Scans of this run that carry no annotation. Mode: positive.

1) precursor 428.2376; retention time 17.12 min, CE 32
80.9474  100
90.9764  42
158.9666  31
311.6655  39

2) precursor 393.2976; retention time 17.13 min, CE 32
80.9476  4
134.9801  2
281.1754  3
283.7632  2
302.7869  4
316.9614  3
353.1824  2
358.4271  2
393.3025  100

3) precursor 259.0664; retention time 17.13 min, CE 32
51.9403  3
58.0655  2
58.0857  2
67.9349  5
80.9477  3
167.0195  10
170.1156  4
183.0141  5
185.0294  30
185.0629  3
197.0295  15
201.0247  8
201.8654  7
203.8771  3
213.0266  4
215.0399  100
215.0873  4
218.8662  13
219.8754  15
220.8784  2
227.0515  9
231.0346  5
245.0506  99

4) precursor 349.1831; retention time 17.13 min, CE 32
80.9478  1
139.0150  2
198.1237  1
200.8792  3
215.0226  1
216.8736  3
218.8894  3
268.9931  1
271.0152  1
272.9820  9
302.9467  3
313.0048  1
320.9568  3
349.1828  100

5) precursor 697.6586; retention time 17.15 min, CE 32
89.0600  100
133.0861  66
158.0363  57
302.7756  61
312.2941  60
608.2888  60
697.6514  90

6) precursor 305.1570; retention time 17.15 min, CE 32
51.9404  5
67.9350  7
68.9426  1
83.9299  1
84.9375  2
102.9481  2
144.9591  1
183.8546  1
184.8632  1
185.8687  1
200.8581  1
201.8651  8
202.8734  23
203.8798  7
204.8824  2
216.8902  4
217.8558  3
218.8681  26
218.9168  1
219.8755  10
220.8837  36
220.9338  1
221.8848  3
230.8667  2
232.8839  2
234.8993  5
236.8794  1
242.9050  4
259.1414  1
259.8413  1
272.9533  2
276.8531  2
276.9464  1
277.8516  3
290.9622  8
305.1577  100

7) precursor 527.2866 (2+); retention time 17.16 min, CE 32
73.3556  7
77.6685  7
80.9479  17
91.0388  9
97.0282  16
97.7908  8
160.9761  8
176.9698  9
200.9693  10
236.2373  37
237.9882  14
264.2684  100
279.9978  18
355.7273  18
356.2303  11
356.7295  13
381.0295  13
382.0355  11
436.7536  22
492.4743  18
654.5281  9

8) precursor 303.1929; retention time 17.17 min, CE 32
65.9404  12
67.9341  11
80.9479  39
90.9768  11
176.0221  10
178.1915  12
199.8712  20
200.8844  38
201.8867  14
214.9143  19
216.8748  59
217.8826  20
218.8916  62
219.8805  13
226.8808  16
232.8967  32
240.9050  13
244.8890  73
245.8916  19
247.8562  16
256.8917  34
257.8438  43
260.8873  13
274.9061  100
275.8529  46
288.9755  18

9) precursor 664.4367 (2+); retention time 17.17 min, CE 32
133.0841  1
166.0955  1
282.7215  1
327.0784  2
328.0834  2
369.3501  1
383.1433  4
384.1459  5
439.2053  5
440.2044  7
495.2679  7
496.2697  18
551.3292  4
552.3362  14
607.3875  3
608.3939  15
664.4373  100
1305.8790  10
1306.8873  5

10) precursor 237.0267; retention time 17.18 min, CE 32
71.0493  19
73.0469  17
76.9325  7
82.9449  19
85.0640  6
89.0419  4
90.9760  8
91.0564  7
93.9352  9
94.9427  8
106.9434  37
107.0512  10
108.9593  71
116.9835  6
118.9411  4
120.9584  8
122.9741  7
126.9696  7
132.9788  7
148.9738  9
150.9890  12
158.9934  6
160.9740  9
161.0097  10
173.0101  4
177.0062  5
189.0038  6
190.9867  4
191.0228  17
204.9993  11
207.0272  9
207.0674  21
209.0294  11
222.9502  11
223.0638  100
225.0798  4

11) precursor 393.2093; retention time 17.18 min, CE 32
74.0939  1
80.9484  2
149.0617  2
153.0942  2
266.9644  2
293.0520  2
300.8838  2
302.7865  2
308.9098  1
358.1913  1
393.2086  100

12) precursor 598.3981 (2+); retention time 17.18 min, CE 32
89.0596  1
133.0863  1
149.5879  1
149.6112  1
149.7122  1
177.1129  1
291.8043  1
303.8074  1
339.2397  1
405.8747  1
435.9223  1
439.9142  2
453.9323  2
538.8776  1
598.3994  100
1173.2268  1
1173.8092  11
1174.7808  6

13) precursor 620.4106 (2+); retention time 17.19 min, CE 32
302.7787  2
336.9497  1
354.9560  3
620.4070  100
1217.8271  13
1218.8171  6

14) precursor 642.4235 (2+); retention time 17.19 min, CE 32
155.9783  2
162.4857  3
201.0288  3
264.2690  3
282.7094  3
642.4171  100
1261.8160  11
1262.8522  8

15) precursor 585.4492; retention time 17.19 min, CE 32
80.9486  18
89.0594  15
206.2186  16
248.2361  15
585.4524  100

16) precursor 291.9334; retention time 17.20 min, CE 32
57.0704  7
67.9353  6
73.9381  6
80.9478  10
100.0751  7
173.0862  7
176.0792  19
198.0450  6
201.8652  47
203.8817  15
209.8855  10
217.8577  7
219.8762  100
230.0655  8
249.1831  15
249.9550  12
259.1175  31
260.1138  6
261.9909  11

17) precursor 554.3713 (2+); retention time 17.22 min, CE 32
85.1012  7
105.0334  14
195.9576  7
207.9572  7
224.9688  4
225.9682  4
239.9455  9
242.9807  4
248.0822  18
249.0396  5
251.9463  21
257.9560  7
266.0925  12
268.9613  12
269.9568  100
270.9572  7
283.9717  7
287.9676  11
304.0839  5
305.0995  4
306.1061  8
376.1927  5
395.0988  11
395.9825  6
396.0988  83
397.0952  7
414.1116  8
428.1258  5
432.2393  7
434.1877  5
460.2079  7
476.2357  9
522.2409  93
523.2369  13
1085.7648  13
1086.7260  5

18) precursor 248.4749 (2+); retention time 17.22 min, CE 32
57.0701  21
69.0706  22
95.0857  21
99.0443  20
121.4680  19
129.1098  17
146.9736  31
147.9900  59
159.0647  100
186.0066  23
188.0227  90
189.0060  37
190.9931  20
203.0253  22
217.0089  31
220.0379  23
227.4532  65
233.1525  55
234.0274  55
236.4559  37
281.0428  18
302.7542  19
302.8203  19
339.1136  20

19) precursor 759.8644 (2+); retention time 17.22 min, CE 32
125.0010  4
184.0361  4
184.0736  100
185.0758  4
190.8742  3
191.8801  3
277.7943  3
278.7980  3
279.8042  4
292.8074  3
303.8071  3
307.8018  4
341.1761  3
377.8867  4
395.9030  3
397.9060  4
405.8723  7
423.8878  4
435.9174  5
437.9169  5
439.9162  25
440.9214  6
453.9258  8
536.8609  3
538.8751  5
584.9006  7
594.8917  4
596.9046  16
597.9008  5
598.8914  63
599.8903  19
600.8969  5
612.8867  5
757.8644  16
920.8341  5
921.8408  4

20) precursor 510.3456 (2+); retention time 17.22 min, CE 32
71.2930  1
80.9475  3
90.9766  2
133.0863  2
254.2488  5
297.7977  2
390.9842  1
442.3000  4
467.8751  5
481.9037  2
510.3470  100
753.0173  3
997.7037  17
998.6954  8

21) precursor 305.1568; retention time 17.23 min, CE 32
51.9403  4
67.9351  8
68.9427  1
83.9293  1
84.9372  2
90.9761  1
102.9479  2
157.0159  1
183.8566  1
184.8644  1
185.8697  1
200.8571  2
201.8652  9
202.8733  20
203.8796  7
216.8901  4
217.8580  3
218.8682  26
219.8758  9
220.8839  33
220.9341  1
221.8843  4
228.8874  1
230.8660  3
232.8827  2
234.9001  6
236.8749  1
242.9050  4
248.8782  1
259.8397  1
272.9539  2
276.8520  2
277.8525  3
290.9617  10
291.9606  1
305.1581  100

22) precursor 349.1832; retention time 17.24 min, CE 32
57.9352  1
64.9774  1
80.9479  1
82.9438  1
139.0156  2
196.9721  1
200.8784  3
216.8735  2
218.8900  2
272.9813  6
302.9460  3
320.9597  3
349.1827  100

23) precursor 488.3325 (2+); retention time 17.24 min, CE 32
69.0442  6
80.9477  17
90.9762  8
104.0649  6
130.5078  5
136.0270  6
275.7826  6
488.3323  100
622.4155  6
953.6641  17

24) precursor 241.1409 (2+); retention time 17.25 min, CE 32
71.0499  6
73.0648  9
74.3092  3
75.0442  6
80.9484  6
90.9770  18
97.1014  4
99.0810  10
105.0336  100
112.9567  4
125.6883  3
132.5024  4
181.0485  7
182.9628  11
184.9417  6
194.9741  8
208.9895  32
209.0776  6
209.1177  14
212.9751  27
227.0000  32
227.9239  4

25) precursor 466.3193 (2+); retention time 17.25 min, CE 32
77.8912  6
78.0921  6
80.9483  17
90.9775  8
112.0084  6
121.8363  6
147.6376  7
158.9651  7
184.0761  7
302.7670  8
451.9000  9
466.3253  100
469.9021  8
909.6285  19
910.6620  9

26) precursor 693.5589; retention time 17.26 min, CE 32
56.9165  2
77.0572  3
77.0657  2
80.9480  2
95.0860  3
109.0998  2
111.8642  2
135.1178  2
147.1174  5
161.1336  2
184.0741  5
215.1815  2
299.0305  2
325.2138  59
349.8772  2
369.3501  3
693.5573  100

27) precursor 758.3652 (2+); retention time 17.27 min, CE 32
184.0737  100
202.3845  3
203.8826  3
273.7965  4
291.8073  6
292.8087  4
302.7921  4
307.8035  5
374.7239  4
377.8805  4
395.8976  4
397.9053  4
405.8753  7
435.9182  7
437.9231  6
439.9116  20
440.9211  7
453.9320  5
538.8741  4
584.9039  8
585.9088  4
594.8977  5
595.8917  7
596.8968  19
597.8897  4
598.8939  36
599.8887  19
612.8994  9
613.9013  13
755.8514  4
771.8535  4
916.8347  8
917.8428  7
918.8549  6
920.8238  3

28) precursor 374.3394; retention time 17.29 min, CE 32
80.9476  22
90.9765  37
158.9636  7
190.0053  8
248.9124  7
302.8044  9
342.1919  10
360.2077  19
374.3402  100

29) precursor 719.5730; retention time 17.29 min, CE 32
57.0704  3
79.9481  3
80.9494  2
89.9229  2
95.0860  4
109.1003  3
118.9516  2
135.1177  4
147.1169  3
148.8190  2
149.1340  2
161.1343  4
163.1499  2
184.0750  7
236.1485  2
244.8914  3
301.1423  2
351.2299  71
369.3522  3
441.2971  3
719.5748  100

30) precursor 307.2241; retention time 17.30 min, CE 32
51.9402  10
67.9349  15
68.9356  7
84.9377  12
87.9804  7
90.9767  90
101.9399  7
147.9902  27
149.0240  9
158.9641  20
163.0403  9
167.8648  7
188.8789  7
201.8645  9
202.8731  48
203.8751  25
204.8736  27
206.8881  23
216.8918  7
218.8669  46
219.8721  23
220.8843  81
221.8823  23
222.8821  39
234.8927  9
242.9053  11
260.8408  27
261.8403  9
261.9850  14
274.9646  7
278.8491  100
279.8503  26
292.8648  12
292.9648  20
302.8071  11
307.2265  32

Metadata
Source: Homo sapiens
Instrument: Thermo Q Exactive HF-X Orbitrap
Preparation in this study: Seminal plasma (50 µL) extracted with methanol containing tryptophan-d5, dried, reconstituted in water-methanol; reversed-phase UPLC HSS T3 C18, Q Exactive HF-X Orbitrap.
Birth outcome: Not-live birth
Material: seminal plasma
Clinical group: low semen quality
Run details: seminal quality: LSQ
Project: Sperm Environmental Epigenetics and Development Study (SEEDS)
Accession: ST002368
